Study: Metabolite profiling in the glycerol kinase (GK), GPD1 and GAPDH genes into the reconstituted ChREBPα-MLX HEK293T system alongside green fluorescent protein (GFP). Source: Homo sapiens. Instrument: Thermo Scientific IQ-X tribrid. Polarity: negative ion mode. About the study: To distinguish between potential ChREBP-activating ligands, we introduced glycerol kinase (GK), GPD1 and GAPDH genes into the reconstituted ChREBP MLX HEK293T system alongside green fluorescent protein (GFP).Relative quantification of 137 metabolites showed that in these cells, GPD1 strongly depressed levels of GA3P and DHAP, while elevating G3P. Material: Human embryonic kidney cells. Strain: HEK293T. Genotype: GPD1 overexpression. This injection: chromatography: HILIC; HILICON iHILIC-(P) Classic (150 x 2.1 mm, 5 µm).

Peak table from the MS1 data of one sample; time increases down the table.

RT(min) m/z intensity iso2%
3.15 186.049 1.9e4 -
3.15 281.089 1.4e4 -
3.27 316.120 1.2e5 -
3.27 187.049 6.8e4 -
3.27 90.030 3.6e4 -
3.27 257.078 2.1e4 -
3.35 89.019 7.2e4 -
3.35 89.014 3.0e4 -
3.37 71.014 8.3e4 -
3.37 101.061 6.6e4 -
3.42 437.213 9.7e4 -
3.47 212.007 3.8e4 -
3.47 315.124 3.1e4 -
3.47 422.112 2.2e4 -
3.50 459.195 2.7e4 -
3.50 438.217 2.5e4 -
3.52 187.032 4.5e4 -
3.52 249.063 2.7e4 -
3.54 250.995 2.5e4 -
3.57 89.032 5.8e4 -
3.62 431.164 1.5e4 -
3.64 434.214 4.2e4 -
3.64 475.169 2.7e4 -
3.64 447.138 2.2e4 -
3.64 114.024 2.0e4 -
3.64 287.093 2.0e4 -
3.64 925.742 1.6e4 -
3.64 279.068 1.4e4 -
3.67 288.089 6.8e4 -
3.67 255.088 1.7e4 -
3.67 163.040 1.4e4 -
3.69 188.921 1.7e4 -
3.74 71.014 1.3e5 -
3.76 342.833 2.0e4 -
3.79 293.033 2.4e5 -
3.81 187.049 1.2e5 -
3.81 201.038 6.3e4 -
3.81 88.802 3.2e4 -
3.81 217.012 2.8e4 -
3.81 356.121 1.6e4 -
3.84 187.049 1.2e5 -
3.84 187.046 1.0e5 -
3.84 115.021 7.0e4 -
3.84 187.052 4.9e4 -
3.84 169.062 3.5e4 -
3.84 270.975 2.7e4 -
3.84 186.923 2.6e4 -
3.84 192.998 1.6e4 -
3.86 89.247 3.7e4 -
3.86 300.112 1.7e4 -
3.88 116.035 1.9e5 -
3.88 74.025 1.5e5 -
3.88 258.079 1.1e5 -
3.88 452.170 1.1e5 -
3.88 196.072 8.3e4 -
3.88 172.061 8.2e4 -
3.88 144.066 4.3e4 -
3.88 231.068 3.7e4 -
3.88 142.051 3.5e4 -
3.88 126.031 2.1e4 -
3.88 259.119 1.7e4 -
3.91 189.057 1.5e5 -
3.91 217.052 1.5e5 -
3.91 212.007 9.0e4 -
3.91 133.050 7.7e4 -
3.91 288.120 7.4e4 -
3.91 189.077 6.9e4 -
3.91 344.146 5.9e4 -
3.91 139.051 5.9e4 -
3.91 298.989 4.6e4 -
3.91 112.040 4.5e4 -
3.91 188.061 4.5e4 -
3.91 250.995 4.4e4 -
3.91 215.129 4.2e4 -
3.91 144.030 3.9e4 -
3.91 130.051 3.7e4 -
3.91 149.045 3.3e4 -
3.91 117.056 3.1e4 -
3.91 216.088 3.0e4 -
3.91 164.071 3.0e4 -
3.91 222.011 2.7e4 -
3.91 163.061 2.7e4 -
3.91 203.092 2.5e4 -
3.91 222.044 2.0e4 -
3.91 244.130 1.9e4 -
3.91 100.040 1.7e4 -
3.93 162.023 7.9e4 -
3.93 134.047 7.8e4 -
3.93 87.045 7.7e4 -
3.93 114.056 5.3e4 -
3.93 219.068 3.7e4 -
3.93 184.001 3.2e4 -
3.93 187.072 3.0e4 -
3.93 147.043 2.3e4 -
3.93 398.204 2.1e4 -
3.93 307.129 1.7e4 -
3.93 357.133 1.6e4 -
3.93 201.052 1.5e4 -
3.96 217.083 2.1e5 -
3.96 235.039 7.1e4 -
